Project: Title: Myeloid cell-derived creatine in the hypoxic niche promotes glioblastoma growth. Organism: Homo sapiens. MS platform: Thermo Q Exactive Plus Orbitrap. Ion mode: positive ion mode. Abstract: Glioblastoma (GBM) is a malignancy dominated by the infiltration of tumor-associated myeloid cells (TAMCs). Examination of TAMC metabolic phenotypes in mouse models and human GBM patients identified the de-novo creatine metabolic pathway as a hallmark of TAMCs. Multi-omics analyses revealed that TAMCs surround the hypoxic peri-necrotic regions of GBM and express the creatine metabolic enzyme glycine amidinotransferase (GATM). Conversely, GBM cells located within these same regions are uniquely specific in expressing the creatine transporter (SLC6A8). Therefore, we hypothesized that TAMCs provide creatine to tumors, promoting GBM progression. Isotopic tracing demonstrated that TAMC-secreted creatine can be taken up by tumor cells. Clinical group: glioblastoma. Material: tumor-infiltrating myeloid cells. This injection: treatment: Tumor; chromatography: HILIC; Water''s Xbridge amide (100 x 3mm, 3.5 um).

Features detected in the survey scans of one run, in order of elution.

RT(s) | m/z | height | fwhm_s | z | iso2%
501 | 336.913 | 2.3e4 | 16 | - | -
501 | 276.880 | 1.9e4 | 14 | - | -
501 | 214.943 | 1.3e4 | 14 | - | -
503 | 226.048 | 5.2e4 | 33 | - | -
503 | 245.042 | 4.8e4 | 32 | - | -
503 | 214.191 | 4.7e4 | 8 | - | -
503 | 180.987 | 4.6e4 | 85 | - | -
503 | 405.210 | 2.5e4 | 63 | - | -
503 | 185.046 | 2.4e4 | 14 | - | -
503 | 434.889 | 1.4e4 | 22 | - | -
503 | 236.888 | 1.3e4 | 8 | - | -
505 | 453.209 | 3.5e4 | 32 | - | -
505 | 318.890 | 2.6e4 | 74 | - | -
505 | 148.172 | 2.4e4 | 22 | - | -
505 | 83.068 | 1.8e4 | 104 | - | -
505 | 123.053 | 1.7e4 | 32 | - | -
505 | 252.857 | 1.4e4 | 16 | - | -
505 | 488.358 | 1.4e4 | 16 | - | -
507 | 182.025 | 3.0e4 | 45 | - | -
507 | 284.972 | 2.7e4 | 26 | - | -
507 | 202.056 | 2.1e4 | 20 | - | -
507 | 215.256 | 2.0e4 | 38 | - | -
507 | 444.332 | 1.8e4 | 18 | - | -
507 | 147.171 | 1.7e4 | 14 | - | -
507 | 102.066 | 1.6e4 | 24 | - | -
507 | 330.840 | 1.5e4 | 32 | - | -
509 | 185.092 | 3.2e4 | 46 | - | -
509 | 238.982 | 2.4e4 | 26 | - | -
509 | 414.215 | 2.3e4 | 22 | - | -
509 | 247.240 | 2.2e4 | 67 | - | -
509 | 189.173 | 1.8e4 | 12 | - | -
509 | 184.920 | 1.8e4 | 20 | - | -
509 | 170.081 | 1.7e4 | 24 | - | -
509 | 133.032 | 1.6e4 | 37 | - | -
509 | 200.237 | 1.5e4 | 65 | - | -
509 | 218.917 | 1.5e4 | 40 | - | -
511 | 72.081 | 2.0e5 | 214 | - | -
511 | 167.048 | 1.8e5 | 28 | - | -
511 | 106.972 | 3.3e4 | 97 | - | -
511 | 169.986 | 2.9e4 | 8 | - | -
511 | 226.821 | 2.6e4 | 142 | - | -
511 | 145.133 | 2.4e4 | 61 | - | -
511 | 165.013 | 1.9e4 | 34 | - | -
511 | 403.081 | 1.5e4 | 18 | - | -
513 | 88.076 | 1.6e5 | 273 | - | -
513 | 143.048 | 1.1e5 | 12 | - | -
513 | 163.978 | 1.1e5 | 8 | - | -
513 | 185.960 | 9.9e4 | 12 | - | -
513 | 201.934 | 6.5e4 | 12 | - | -
513 | 77.071 | 6.3e4 | 20 | - | -
513 | 148.004 | 5.2e4 | 12 | - | -
513 | 110.060 | 2.8e4 | 134 | - | -
513 | 106.039 | 2.7e4 | 42 | - | -
513 | 300.946 | 2.1e4 | 32 | - | -
513 | 200.042 | 1.8e4 | 34 | - | -
513 | 183.124 | 1.8e4 | 18 | - | -
513 | 161.092 | 1.5e4 | 20 | - | -
515 | 234.917 | 6.9e4 | 24 | - | -
515 | 125.107 | 2.5e4 | 87 | - | -
515 | 204.016 | 2.5e4 | 50 | - | -
515 | 126.066 | 2.4e4 | 105 | - | -
515 | 142.123 | 2.2e4 | 55 | - | -
515 | 80.987 | 2.1e4 | 38 | - | -
515 | 158.100 | 1.8e4 | 18 | - | -
515 | 223.052 | 1.8e4 | 18 | - | -
517 | 204.967 | 2.5e4 | 14 | - | -
517 | 497.236 | 2.4e4 | 71 | - | -
517 | 194.873 | 1.8e4 | 22 | - | -
517 | 119.982 | 1.4e4 | 18 | - | -
517 | 139.945 | 1.3e4 | 22 | - | -
519 | 207.081 | 2.6e4 | 32 | - | -
519 | 310.877 | 2.5e4 | 32 | - | -
519 | 202.886 | 1.5e4 | 20 | - | -
519 | 242.904 | 1.4e4 | 18 | - | -
521 | 128.082 | 2.6e4 | 98 | - | -
521 | 344.982 | 2.1e4 | 40 | - | -
521 | 155.092 | 1.4e4 | 8 | - | -
523 | 180.904 | 2.3e4 | 87 | - | -
523 | 120.102 | 2.0e4 | 22 | - | -
523 | 104.008 | 2.0e4 | 22 | - | -
523 | 112.076 | 1.6e4 | 38 | - | -
523 | 174.132 | 1.5e4 | 24 | - | -
525 | 62.982 | 3.3e4 | 136 | - | -
525 | 81.047 | 2.5e4 | 16 | - | -
525 | 292.792 | 1.9e4 | 20 | - | -
525 | 294.846 | 1.7e4 | 18 | - | -
525 | 162.951 | 1.7e4 | 34 | - | -
525 | 220.857 | 1.5e4 | 81 | - | -
525 | 124.039 | 1.2e4 | 16 | - | -
527 | 128.953 | 1.1e5 | 132 | - | -
527 | 141.066 | 9.3e4 | 12 | - | -
527 | 208.133 | 4.1e4 | 70 | - | -
527 | 98.060 | 1.8e4 | 66 | - | -
527 | 75.092 | 1.7e4 | 32 | - | -
527 | 171.076 | 1.7e4 | 20 | - | -
527 | 186.149 | 1.7e4 | 62 | - | -
527 | 145.134 | 1.6e4 | 10 | - | -
527 | 349.183 | 1.3e4 | 18 | - | -
527 | 184.062 | 1.1e4 | 14 | - | -
529 | 229.155 | 2.9e4 | 10 | - | -
